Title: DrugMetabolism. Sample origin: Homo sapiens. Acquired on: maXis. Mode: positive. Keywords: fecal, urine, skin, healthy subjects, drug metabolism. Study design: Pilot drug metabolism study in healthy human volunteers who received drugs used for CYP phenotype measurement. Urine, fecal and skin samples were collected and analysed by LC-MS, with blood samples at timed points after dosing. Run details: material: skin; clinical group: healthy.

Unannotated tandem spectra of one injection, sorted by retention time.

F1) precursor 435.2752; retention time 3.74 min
msms = [(189.0918, 17), (194.1286, 10), (209.0987, 11), (221.1196, 9), (249.1439, 10), (273.1520, 11), (277.1710, 11), (289.1845, 15), (321.1723, 10), (335.1832, 13), (359.2162, 10), (377.2357, 9), (417.2582, 25), (419.2427, 14), (419.2947, 11), (433.2219, 54), (433.2558, 125), (435.2713, 999)]

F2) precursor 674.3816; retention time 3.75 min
msms = [(133.0798, 150), (143.1067, 83), (171.1367, 483), (265.1418, 80), (274.2713, 96), (287.1454, 96), (335.2197, 177), (337.1044, 118), (365.1381, 137), (365.1923, 78), (437.2306, 78), (471.2674, 83), (513.2947, 91), (671.3190, 128), (671.3654, 290), (671.4313, 93), (672.3612, 172), (674.3788, 999)]

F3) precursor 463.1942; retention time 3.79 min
msms = [(123.0371, 34), (123.0769, 32), (178.1536, 29), (201.1607, 36), (209.1177, 32), (259.1357, 39), (280.2695, 62), (289.1395, 42), (347.1148, 34), (425.3154, 32), (442.2863, 34), (442.3181, 41), (445.2688, 40), (460.2805, 46), (460.3321, 45), (461.2532, 165), (461.2910, 154), (463.1935, 999)]

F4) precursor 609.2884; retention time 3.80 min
msms = [(155.1051, 30), (223.1287, 33), (228.1322, 44), (249.1479, 33), (267.1535, 32), (293.1736, 50), (335.1773, 36), (337.1027, 77), (349.2429, 31), (365.1312, 60), (407.2376, 32), (421.1717, 48), (435.1995, 44), (606.2839, 35), (606.3602, 97), (607.3140, 193), (607.3402, 224), (609.2905, 999)]

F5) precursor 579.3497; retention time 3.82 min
msms = [(227.1267, 135), (245.1353, 85), (267.1544, 66), (355.2119, 70), (369.2251, 81), (373.2216, 72), (379.2114, 77), (395.2054, 126), (409.2237, 69), (437.2184, 67), (437.2516, 82), (463.2664, 128), (521.3082, 72), (525.3094, 95), (543.3016, 67), (576.3167, 150), (577.3322, 866), (579.3498, 999)]

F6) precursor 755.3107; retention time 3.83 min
msms = [(184.0737, 45), (227.1281, 36), (253.1696, 50), (280.2322, 35), (316.2811, 32), (331.1954, 34), (575.2445, 65), (635.2748, 122), (636.2380, 35), (695.2973, 117), (696.2819, 68), (751.4167, 43), (751.4571, 37), (752.4250, 65), (753.3981, 86), (753.4340, 76), (753.4921, 108), (755.3081, 999)]

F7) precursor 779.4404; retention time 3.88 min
msms = [(184.0774, 20), (227.1233, 23), (291.1985, 21), (307.1545, 23), (323.2480, 18), (383.2061, 18), (415.2332, 20), (447.2379, 20), (447.2782, 18), (449.2461, 18), (453.2744, 20), (463.2754, 30), (775.3930, 22), (776.9662, 18), (777.3649, 27), (777.4399, 40), (777.4688, 43), (779.4401, 999)]

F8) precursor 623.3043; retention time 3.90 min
msms = [(337.1048, 47), (393.9721, 45), (455.9872, 61), (477.9864, 96), (540.0051, 217), (558.0150, 62), (620.3835, 46), (621.3304, 78), (621.4045, 95), (623.3028, 999)]

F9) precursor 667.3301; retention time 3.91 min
msms = [(273.1816, 55), (313.1779, 67), (335.2252, 54), (337.1057, 139), (351.2123, 191), (353.1967, 78), (365.1345, 95), (493.2349, 84), (609.2483, 83), (629.3854, 54), (647.3552, 74), (663.4262, 53), (664.3448, 127), (664.4166, 157), (665.3754, 269), (665.4139, 306), (665.4492, 176), (667.3366, 999)]

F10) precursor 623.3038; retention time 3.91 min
msms = [(435.1961, 44), (475.9974, 44), (477.9890, 55), (540.0049, 260), (558.0150, 91), (620.3602, 56), (620.3817, 57), (621.3640, 108), (621.4153, 307), (623.3036, 999)]

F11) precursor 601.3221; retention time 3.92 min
msms = [(171.0992, 62), (227.1288, 374), (228.1335, 86), (379.2092, 89), (395.2075, 130), (397.2232, 302), (398.2260, 89), (409.2205, 72), (410.2218, 59), (413.2192, 436), (414.2221, 211), (415.2315, 159), (565.3162, 67), (566.3104, 62), (583.3107, 590), (584.3161, 246), (598.3286, 999), (599.3314, 396)]

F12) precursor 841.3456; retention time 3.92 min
msms = [(209.1247, 20), (275.1981, 18), (339.1956, 31), (443.2233, 18), (481.2217, 18), (527.3269, 31), (601.2694, 20), (721.3069, 41), (781.3274, 142), (782.3266, 67), (783.3376, 32), (824.3575, 20), (837.4502, 32), (837.4922, 23), (839.4250, 49), (839.4740, 52), (839.5351, 47), (841.3453, 999)]

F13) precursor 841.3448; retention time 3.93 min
msms = [(227.1280, 35), (297.2035, 22), (339.1935, 44), (353.1913, 23), (497.4190, 24), (541.2247, 23), (721.2990, 109), (722.2998, 23), (781.3240, 150), (782.3348, 39), (783.3350, 33), (819.4849, 26), (837.3838, 34), (837.4622, 40), (837.5005, 45), (838.4445, 36), (839.4357, 47), (841.3460, 999)]

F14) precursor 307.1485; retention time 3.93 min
msms = [(97.0949, 169), (107.0852, 169), (171.0329, 135), (175.0782, 131), (179.1050, 135), (208.1041, 142), (221.1076, 338), (227.0575, 254), (231.1026, 184), (245.0700, 999), (245.1089, 238), (249.0618, 138), (261.1024, 169), (263.0786, 973), (289.1852, 154), (301.0938, 131), (305.1554, 557), (307.1464, 388)]

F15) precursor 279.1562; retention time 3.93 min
msms = [(93.0655, 64), (95.0792, 81), (106.0704, 62), (110.0991, 85), (135.1154, 68), (137.1342, 57), (139.0706, 58), (141.1294, 57), (145.1027, 81), (163.1037, 57), (177.1620, 62), (195.0872, 58), (243.2028, 57), (245.1422, 66), (259.1985, 58), (261.2213, 79), (277.1792, 117), (279.1570, 999)]

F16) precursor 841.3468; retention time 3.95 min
msms = [(171.1401, 24), (231.1310, 24), (265.1425, 23), (335.1506, 33), (419.2773, 27), (601.2518, 21), (661.2903, 37), (721.3010, 51), (722.3022, 38), (781.3303, 185), (782.3284, 79), (782.4028, 23), (783.3288, 57), (837.4860, 32), (838.4704, 32), (839.3364, 24), (839.4584, 65), (841.3458, 999)]

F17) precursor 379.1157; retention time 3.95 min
msms = [(123.1111, 87), (141.0893, 66), (153.0844, 89), (159.1097, 79), (167.1111, 87), (183.1010, 104), (183.1413, 69), (212.1112, 71), (219.1350, 93), (257.0762, 64), (263.1175, 118), (304.1965, 69), (361.2166, 87), (361.2432, 102), (376.6727, 64), (377.1885, 185), (377.2278, 361), (379.1167, 999)]

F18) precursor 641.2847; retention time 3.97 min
msms = [(153.0901, 65), (171.1293, 59), (227.0614, 66), (227.1282, 225), (228.1315, 41), (245.0680, 68), (263.0802, 52), (453.1762, 163), (454.1792, 58), (455.2261, 44), (471.1930, 109), (625.3146, 59), (625.3484, 43), (638.3116, 59), (638.3807, 74), (639.3297, 206), (639.3676, 128), (641.2853, 999)]

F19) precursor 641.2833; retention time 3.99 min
msms = [(89.0525, 108), (151.1117, 121), (227.1284, 346), (245.1387, 188), (415.2357, 178), (435.2335, 121), (453.1764, 258), (453.2533, 280), (468.2282, 102), (471.1860, 190), (605.3206, 117), (623.3425, 240), (638.2819, 135), (638.3496, 362), (638.4079, 201), (639.3392, 503), (639.3996, 143), (641.2863, 999)]

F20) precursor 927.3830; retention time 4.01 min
msms = [(167.0787, 24), (268.2648, 74), (316.2901, 42), (365.2205, 37), (371.3296, 102), (374.2947, 20), (437.1887, 46), (507.2958, 26), (509.2148, 31), (517.2738, 23), (563.3358, 22), (807.3358, 75), (867.3659, 123), (867.4722, 20), (868.3630, 52), (923.4425, 27), (925.4669, 46), (927.3825, 999)]

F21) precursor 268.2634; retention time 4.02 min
msms = [(109.0917, 12), (123.1172, 15), (125.0597, 12), (137.0918, 10), (157.0903, 17), (175.1119, 15), (176.0454, 11), (178.0534, 11), (179.1401, 10), (211.2060, 31), (212.0940, 11), (223.1987, 22), (237.0992, 15), (251.1676, 19), (251.1996, 15), (254.0989, 14), (258.1695, 14), (268.2631, 999)]

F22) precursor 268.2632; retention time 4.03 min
msms = [(83.0780, 24), (101.9370, 22), (123.1114, 25), (125.0937, 75), (126.1340, 28), (130.0468, 36), (137.0902, 22), (139.0911, 26), (143.0797, 30), (179.0581, 29), (196.1096, 30), (197.0710, 24), (237.0809, 27), (249.1091, 27), (249.2197, 36), (250.1940, 32), (251.2076, 25), (268.2638, 999)]

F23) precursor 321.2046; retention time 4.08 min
msms = [(131.0845, 82), (135.1097, 65), (152.1161, 49), (156.0994, 51), (167.1055, 51), (185.1095, 78), (195.1075, 53), (201.0946, 65), (203.1039, 49), (217.1249, 65), (237.1158, 49), (254.2508, 49), (288.0868, 51), (291.1322, 65), (298.1628, 55), (319.1878, 244), (319.6931, 59), (321.2033, 999)]

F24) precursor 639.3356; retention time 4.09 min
msms = [(211.0950, 29), (223.0979, 29), (277.2176, 35), (325.1597, 30), (335.2216, 84), (336.2231, 29), (337.1080, 39), (337.2338, 28), (341.1894, 28), (451.2280, 85), (452.2325, 51), (464.2256, 32), (635.4172, 28), (636.3606, 76), (636.4352, 31), (637.3272, 142), (637.3837, 119), (639.3342, 999)]

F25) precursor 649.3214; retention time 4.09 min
msms = [(249.1089, 26), (333.2038, 62), (334.2025, 52), (335.2204, 999), (336.2197, 131), (337.1040, 647), (337.2329, 95), (338.1065, 190), (339.2531, 28), (341.1956, 66), (365.1625, 26), (631.3696, 32), (646.3282, 33), (646.3693, 63), (646.4021, 60), (647.3684, 121), (647.4491, 32), (649.3232, 480)]

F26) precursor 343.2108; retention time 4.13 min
msms = [(83.0742, 118), (105.0318, 296), (125.0930, 177), (133.0964, 112), (151.0724, 118), (163.0739, 999), (173.1158, 177), (193.1287, 112), (227.1248, 218), (240.2322, 125), (245.2169, 125), (265.1882, 131), (265.2112, 143), (325.2383, 215), (326.2068, 233), (327.2538, 149), (341.1294, 159), (341.1977, 224)]

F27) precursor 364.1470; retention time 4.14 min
msms = [(97.0607, 484), (109.0943, 609), (113.9519, 609), (125.0927, 734), (127.1029, 484), (167.1029, 484), (188.8671, 468), (197.1259, 765), (243.1028, 999), (249.1483, 531), (275.2046, 546), (306.1382, 515), (318.2166, 562), (341.1364, 671), (344.2573, 828), (345.2565, 671), (346.2391, 640), (359.1541, 531)]

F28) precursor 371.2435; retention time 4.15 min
msms = [(85.0235, 51), (125.0919, 69), (127.0738, 66), (127.1096, 62), (141.0897, 57), (149.0583, 999), (149.1426, 62), (171.1041, 57), (189.1111, 86), (201.1513, 57), (227.1272, 60), (251.1609, 56), (265.1774, 58), (268.2650, 75), (269.2689, 49), (343.1943, 53), (369.2294, 56), (371.2428, 609)]

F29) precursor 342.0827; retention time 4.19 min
msms = [(105.0306, 774), (106.0326, 73), (149.0568, 867), (150.0592, 90), (163.0755, 418), (164.0767, 77), (182.9705, 71), (194.9741, 80), (212.9856, 187), (215.0271, 89), (239.0019, 157), (265.0125, 106), (281.0319, 122), (283.0259, 999), (284.0347, 118), (285.0219, 94), (340.1168, 335), (340.2541, 147)]

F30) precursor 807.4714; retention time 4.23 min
msms = [(199.1688, 15), (305.1730, 23), (337.1962, 22), (339.2514, 16), (489.2796, 28), (491.2928, 52), (492.3054, 15), (789.4810, 17), (803.3848, 17), (803.4597, 18), (803.5206, 23), (804.4475, 22), (804.4866, 44), (804.9800, 15), (805.3917, 37), (805.4448, 54), (805.5041, 39), (807.4702, 999)]

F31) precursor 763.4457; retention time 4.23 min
msms = [(89.0551, 18), (123.0780, 17), (177.1157, 19), (199.1700, 22), (221.1171, 22), (245.1378, 22), (419.2439, 20), (447.2460, 43), (450.2650, 19), (451.2344, 22), (451.2706, 17), (453.2761, 18), (573.3309, 24), (760.4464, 40), (760.7189, 19), (761.2114, 18), (761.4401, 67), (763.4442, 999)]

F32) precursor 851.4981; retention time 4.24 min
msms = [(189.1172, 22), (227.2043, 23), (335.1290, 20), (507.3013, 24), (511.3492, 22), (533.2611, 22), (533.3304, 19), (535.3171, 22), (537.2645, 23), (537.3272, 26), (847.4356, 38), (847.4978, 34), (848.4643, 20), (848.5548, 20), (849.4263, 35), (849.4740, 41), (849.5385, 45), (851.4926, 999)]

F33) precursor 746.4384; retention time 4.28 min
msms = [(125.0936, 35), (133.0844, 48), (155.0664, 35), (177.1097, 52), (199.1648, 63), (227.1281, 34), (227.1985, 274), (387.2510, 35), (414.2496, 32), (433.2579, 62), (435.2617, 38), (735.4409, 55), (743.3520, 40), (743.4289, 131), (743.9297, 135), (744.4308, 94), (744.4593, 111), (746.4339, 999)]

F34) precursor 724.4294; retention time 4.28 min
msms = [(133.0827, 89), (227.1294, 49), (227.2000, 200), (228.2016, 41), (337.1040, 43), (393.2253, 44), (407.2427, 72), (408.2111, 39), (408.2361, 43), (415.2302, 56), (713.4254, 42), (713.9279, 43), (721.4113, 254), (721.9120, 89), (722.4124, 66), (722.4526, 89), (722.9030, 72), (724.4236, 999)]

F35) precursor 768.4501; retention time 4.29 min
msms = [(89.0554, 51), (133.0832, 97), (183.1725, 33), (227.1240, 45), (227.2021, 211), (228.2044, 26), (239.1514, 21), (327.1950, 24), (371.2273, 31), (415.2436, 29), (437.2397, 22), (757.4536, 43), (764.4339, 29), (765.4390, 262), (765.9604, 89), (766.4330, 119), (766.9393, 37), (768.4476, 999)]

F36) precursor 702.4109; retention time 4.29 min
msms = [(89.0555, 82), (133.0858, 107), (177.1107, 131), (199.1659, 50), (221.1350, 44), (227.2004, 389), (228.2020, 95), (331.1756, 44), (365.1369, 50), (365.2317, 39), (389.2357, 54), (391.2065, 41), (549.3318, 41), (699.3968, 204), (699.8965, 152), (700.4050, 158), (700.9026, 58), (702.4077, 999)]

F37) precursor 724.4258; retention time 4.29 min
msms = [(89.0557, 50), (133.0798, 40), (177.1067, 42), (191.1100, 30), (227.2003, 352), (228.2045, 67), (393.2167, 30), (395.2429, 31), (411.2383, 33), (417.2630, 27), (419.2306, 33), (505.3167, 27), (705.4158, 30), (721.4188, 176), (721.9117, 65), (721.9433, 49), (722.4168, 95), (724.4238, 999)]

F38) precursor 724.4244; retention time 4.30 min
msms = [(89.0543, 41), (131.0691, 26), (133.0825, 46), (177.1105, 33), (227.2012, 312), (228.2044, 68), (243.1150, 24), (327.1946, 22), (415.2402, 36), (535.3348, 24), (705.4198, 25), (707.4432, 26), (713.4348, 52), (721.4167, 181), (721.9211, 93), (722.4184, 83), (722.4462, 82), (724.4223, 999)]

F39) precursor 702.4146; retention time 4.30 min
msms = [(89.0554, 72), (133.0859, 99), (177.1109, 62), (183.1755, 28), (221.1440, 33), (227.2002, 328), (228.2027, 46), (327.2090, 22), (337.1029, 23), (365.1372, 25), (415.2589, 32), (691.4279, 56), (691.9236, 57), (699.3921, 154), (699.9003, 116), (700.4006, 77), (700.9018, 32), (702.4086, 999)]

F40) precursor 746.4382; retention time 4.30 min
msms = [(89.0563, 32), (133.0839, 67), (189.1014, 25), (221.1357, 24), (227.1318, 36), (227.2001, 321), (228.2046, 30), (275.2001, 23), (287.1505, 26), (735.4418, 46), (735.9349, 26), (736.4477, 28), (743.4245, 217), (743.9309, 187), (744.4277, 72), (744.4587, 79), (744.9333, 56), (746.4344, 999)]

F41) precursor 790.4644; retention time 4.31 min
msms = [(133.0824, 89), (137.0602, 26), (227.1266, 31), (227.2017, 243), (228.2048, 38), (393.2073, 27), (419.2346, 31), (479.3061, 27), (757.4584, 24), (779.4634, 54), (779.9670, 45), (786.4434, 25), (787.4562, 154), (787.9670, 147), (788.3580, 24), (788.4674, 105), (788.9401, 40), (790.4609, 999)]

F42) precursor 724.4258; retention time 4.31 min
msms = [(89.0528, 36), (133.0823, 76), (177.1152, 35), (227.1258, 30), (227.2007, 393), (228.1324, 16), (228.2030, 36), (293.2144, 18), (331.1742, 19), (415.2419, 27), (707.3974, 22), (713.4366, 35), (713.9332, 36), (714.4301, 20), (721.4108, 181), (721.9131, 99), (722.4313, 67), (724.4208, 999)]

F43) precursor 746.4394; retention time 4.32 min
msms = [(133.0847, 58), (177.1096, 20), (227.1265, 104), (227.2013, 332), (228.2045, 64), (239.1483, 29), (293.2116, 52), (401.2116, 23), (415.2330, 43), (416.2388, 27), (437.2602, 20), (455.2636, 19), (569.3229, 25), (735.4340, 27), (743.4258, 118), (743.9299, 88), (744.4416, 65), (746.4357, 999)]

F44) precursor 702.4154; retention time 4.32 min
msms = [(89.0555, 92), (99.0389, 18), (133.0817, 95), (177.1115, 26), (217.1040, 18), (221.1335, 24), (227.2008, 341), (228.2032, 53), (337.1036, 20), (375.1993, 18), (463.2575, 21), (685.4177, 32), (691.9216, 38), (699.4012, 162), (699.9048, 167), (700.4064, 86), (700.8974, 31), (702.4099, 999)]

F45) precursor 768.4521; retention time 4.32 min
msms = [(89.0564, 37), (133.0838, 61), (177.1052, 22), (227.1992, 359), (228.2017, 54), (243.1190, 24), (293.2170, 17), (419.2334, 24), (463.2518, 22), (577.3348, 24), (757.4600, 31), (757.9597, 17), (758.4604, 23), (764.4772, 18), (765.4424, 368), (765.9565, 103), (766.4440, 179), (768.4469, 999)]

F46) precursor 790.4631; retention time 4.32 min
msms = [(89.0540, 29), (133.0825, 40), (155.0700, 21), (177.1121, 24), (227.1289, 20), (227.1999, 308), (228.2034, 78), (287.1434, 32), (481.2622, 30), (525.2924, 22), (779.4671, 61), (779.9708, 35), (780.4620, 18), (787.4516, 154), (787.9540, 124), (787.9989, 47), (788.4746, 95), (790.4595, 999)]

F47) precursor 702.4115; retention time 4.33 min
msms = [(89.0548, 34), (133.0840, 59), (177.1115, 100), (183.1733, 52), (227.1282, 22), (227.2005, 438), (228.2037, 72), (283.1724, 25), (331.1753, 24), (375.1962, 25), (397.2298, 24), (691.4147, 42), (691.9161, 62), (692.4228, 25), (699.4010, 223), (699.9086, 105), (700.3951, 107), (702.4090, 999)]

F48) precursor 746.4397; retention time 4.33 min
msms = [(133.0825, 71), (227.1283, 61), (227.1996, 358), (228.2050, 46), (293.2128, 37), (397.2257, 42), (399.2380, 69), (401.2076, 31), (415.2318, 80), (537.3372, 41), (555.3553, 30), (569.3300, 55), (708.4290, 32), (735.4452, 54), (743.4247, 168), (743.9291, 98), (744.4365, 97), (746.4344, 999)]

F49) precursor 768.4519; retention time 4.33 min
msms = [(89.0550, 44), (133.0871, 41), (177.1103, 22), (222.1457, 16), (227.2011, 311), (228.2040, 70), (331.1749, 16), (437.2207, 21), (437.2483, 20), (451.2806, 22), (457.2670, 21), (579.3135, 16), (593.3310, 18), (713.4161, 16), (765.4380, 418), (765.9422, 115), (766.4437, 245), (768.4454, 999)]

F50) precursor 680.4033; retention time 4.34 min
msms = [(87.0403, 19), (89.0561, 64), (133.0842, 88), (177.1128, 37), (183.1747, 28), (227.2012, 453), (228.2029, 70), (337.1100, 54), (338.0997, 22), (351.1180, 60), (365.1388, 188), (366.1436, 24), (669.3954, 22), (677.3798, 302), (677.8900, 98), (678.3856, 128), (678.8792, 24), (680.3945, 999)]

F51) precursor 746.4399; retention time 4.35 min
msms = [(133.0833, 48), (193.1216, 35), (227.1272, 176), (227.1993, 357), (228.2038, 79), (293.2092, 41), (397.2262, 46), (399.2356, 50), (415.2346, 104), (416.2375, 51), (437.2571, 51), (537.3435, 38), (569.3298, 61), (707.4313, 34), (743.4264, 166), (743.9290, 104), (744.4354, 86), (746.4356, 999)]

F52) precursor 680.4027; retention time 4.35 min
msms = [(89.0578, 54), (133.0826, 76), (177.1118, 73), (183.1732, 34), (227.2013, 543), (228.2026, 105), (337.1074, 112), (351.1205, 480), (352.1260, 138), (365.1348, 143), (366.1391, 60), (669.4160, 44), (677.3917, 175), (677.8871, 145), (678.3807, 83), (678.4186, 65), (678.8885, 41), (680.3934, 999)]

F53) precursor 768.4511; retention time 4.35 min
msms = [(89.0554, 63), (133.0837, 67), (155.0690, 41), (177.1100, 58), (227.1277, 44), (227.1997, 447), (228.2061, 48), (243.1174, 36), (391.2632, 22), (461.2781, 21), (463.2564, 20), (757.4529, 48), (757.9466, 29), (764.4410, 20), (765.4360, 619), (765.9366, 147), (766.4404, 289), (768.4481, 999)]

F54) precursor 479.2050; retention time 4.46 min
msms = [(107.0810, 27), (123.0371, 22), (133.1010, 40), (151.1112, 25), (155.1052, 40), (207.1723, 19), (217.1185, 19), (221.1617, 20), (285.1855, 23), (363.2025, 20), (461.2946, 22), (463.3005, 19), (465.2908, 27), (476.2731, 22), (476.3152, 22), (477.2861, 79), (477.3230, 84), (479.2039, 999)]

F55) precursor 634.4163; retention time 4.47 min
msms = [(142.0834, 123), (154.0840, 254), (172.0929, 73), (293.2195, 40), (305.2552, 40), (337.1084, 47), (365.1368, 713), (366.1399, 176), (424.3330, 59), (425.3415, 51), (436.3441, 121), (454.3539, 999), (455.3595, 211), (456.3579, 76), (472.3604, 97), (616.4089, 63), (631.3896, 142), (632.3770, 125)]

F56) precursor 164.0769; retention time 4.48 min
msms = [(105.0006, 20), (105.0298, 999), (106.0332, 160), (164.0755, 358)]

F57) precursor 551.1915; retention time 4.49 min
msms = [(105.0297, 41), (149.0576, 999), (150.0624, 74), (193.0851, 329), (194.0880, 58), (341.1014, 61), (342.1142, 11), (385.1308, 22), (547.3785, 13), (548.3616, 76), (549.2579, 12), (549.3015, 30), (549.3484, 93)]

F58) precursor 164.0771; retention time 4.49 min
msms = [(77.0272, 22), (81.0626, 17), (95.0464, 18), (105.0299, 999), (105.0669, 16), (106.0346, 178), (107.0001, 18), (107.0337, 13), (137.0840, 21), (164.0766, 276)]

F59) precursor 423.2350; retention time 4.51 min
msms = [(93.0651, 28), (105.0364, 32), (136.0567, 32), (167.1039, 28), (195.1365, 28), (197.0941, 28), (229.2011, 28), (253.1931, 29), (263.2377, 28), (321.1651, 28), (322.3092, 952), (323.3145, 113), (349.1623, 45), (403.2955, 32), (407.3162, 31), (421.1703, 50), (421.2602, 78), (423.2361, 999)]

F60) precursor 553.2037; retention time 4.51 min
msms = [(133.0794, 46), (149.0577, 589), (150.0611, 64), (177.1153, 26), (193.0865, 260), (209.1512, 45), (227.1268, 31), (227.1983, 39), (277.2186, 41), (341.1013, 59), (537.3348, 33), (550.3459, 36), (550.6309, 32), (550.9852, 33), (551.3221, 129), (551.5662, 46), (551.6382, 34), (553.2065, 999)]

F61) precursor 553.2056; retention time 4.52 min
msms = [(133.0835, 22), (135.1175, 11), (149.0566, 40), (155.1015, 23), (163.0722, 19), (293.2100, 18), (333.0956, 132), (334.0981, 14), (537.3475, 20), (550.3251, 23), (550.3691, 19), (550.8104, 11), (551.3233, 61), (551.3557, 49), (551.5684, 22), (551.6108, 12), (551.6538, 22), (553.2034, 999)]

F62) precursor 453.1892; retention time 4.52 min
msms = [(177.1084, 35), (187.0287, 30), (227.1967, 39), (229.1117, 40), (249.2269, 38), (251.1315, 49), (293.2174, 48), (305.2039, 31), (335.2124, 46), (416.2325, 31), (425.3218, 44), (433.2905, 41), (435.2896, 31), (450.3008, 52), (451.1846, 31), (451.2674, 164), (451.3051, 148), (453.1884, 999)]

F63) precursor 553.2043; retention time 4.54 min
msms = [(89.0549, 19), (106.0461, 22), (121.0653, 12), (133.0886, 31), (143.1044, 12), (227.1322, 11), (227.2045, 13), (255.2306, 19), (293.2062, 14), (333.0960, 42), (388.3057, 168), (389.3126, 38), (431.1646, 47), (432.1725, 15), (537.3811, 12), (551.3206, 74), (551.6562, 43), (553.2052, 999)]

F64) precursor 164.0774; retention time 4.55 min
msms = [(91.0510, 15), (105.0298, 999), (106.0336, 111), (164.0771, 290)]

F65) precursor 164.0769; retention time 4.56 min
msms = [(105.0301, 999), (106.0339, 104), (164.0770, 440)]

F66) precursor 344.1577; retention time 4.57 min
msms = [(105.0300, 144), (163.0738, 999), (164.0772, 109), (165.0802, 10)]

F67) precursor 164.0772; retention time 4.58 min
msms = [(91.0498, 14), (105.0301, 999), (106.0335, 84), (164.0770, 335)]

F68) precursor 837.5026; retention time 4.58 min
msms = [(89.0563, 25), (133.0827, 65), (144.0737, 18), (166.0896, 17), (175.0928, 14), (177.1111, 46), (221.1369, 15), (247.2050, 24), (265.1650, 14), (291.2316, 30), (365.1371, 15), (804.9945, 18), (827.0160, 12), (833.4536, 11), (834.4923, 25), (835.0208, 182), (835.5139, 294), (837.4994, 999)]

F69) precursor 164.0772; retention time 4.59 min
msms = [(105.0301, 999), (106.0331, 111), (164.0773, 390)]

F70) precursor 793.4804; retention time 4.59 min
msms = [(85.0969, 16), (89.0549, 43), (133.0833, 91), (166.0887, 27), (177.1111, 40), (188.1031, 16), (199.1238, 16), (221.1399, 25), (243.1544, 18), (247.2082, 12), (265.1654, 19), (291.2317, 18), (309.1887, 13), (335.2548, 12), (790.4645, 40), (790.9948, 128), (791.4778, 813), (793.4728, 999)]

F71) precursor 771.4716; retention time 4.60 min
msms = [(89.0553, 60), (131.0692, 17), (133.0827, 114), (175.0958, 18), (177.1111, 81), (199.1245, 17), (221.1382, 46), (227.2003, 220), (228.2030, 38), (243.1502, 22), (247.2038, 22), (265.1625, 31), (291.2322, 50), (335.2593, 17), (768.4479, 32), (768.9810, 152), (769.4855, 172), (771.4604, 999)]

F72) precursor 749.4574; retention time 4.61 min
msms = [(87.0403, 13), (89.0553, 43), (121.0638, 15), (133.0826, 75), (166.0886, 13), (175.0969, 16), (177.1108, 41), (199.1232, 24), (221.1384, 31), (243.1527, 20), (247.2026, 17), (265.1660, 30), (291.2311, 26), (292.2360, 15), (746.4422, 34), (746.9659, 111), (747.4506, 999), (749.4482, 963)]

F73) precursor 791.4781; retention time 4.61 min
msms = [(89.0573, 16), (124.0760, 8), (133.0830, 38), (144.0730, 7), (177.1093, 22), (199.1256, 7), (221.1365, 7), (228.1988, 13), (243.1526, 6), (247.2043, 9), (265.1622, 8), (276.1516, 6), (291.2305, 15), (365.1341, 12), (787.5300, 8), (788.5179, 9), (789.4963, 8), (791.4758, 999)]

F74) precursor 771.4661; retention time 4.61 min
msms = [(89.0558, 47), (131.0674, 18), (133.0819, 107), (155.0955, 17), (166.0869, 18), (177.1103, 72), (221.1393, 56), (227.2012, 333), (228.2041, 24), (243.1492, 20), (291.2305, 43), (451.2278, 17), (738.9579, 22), (768.4471, 18), (768.5059, 18), (768.9809, 136), (769.4860, 167), (771.4611, 999)]
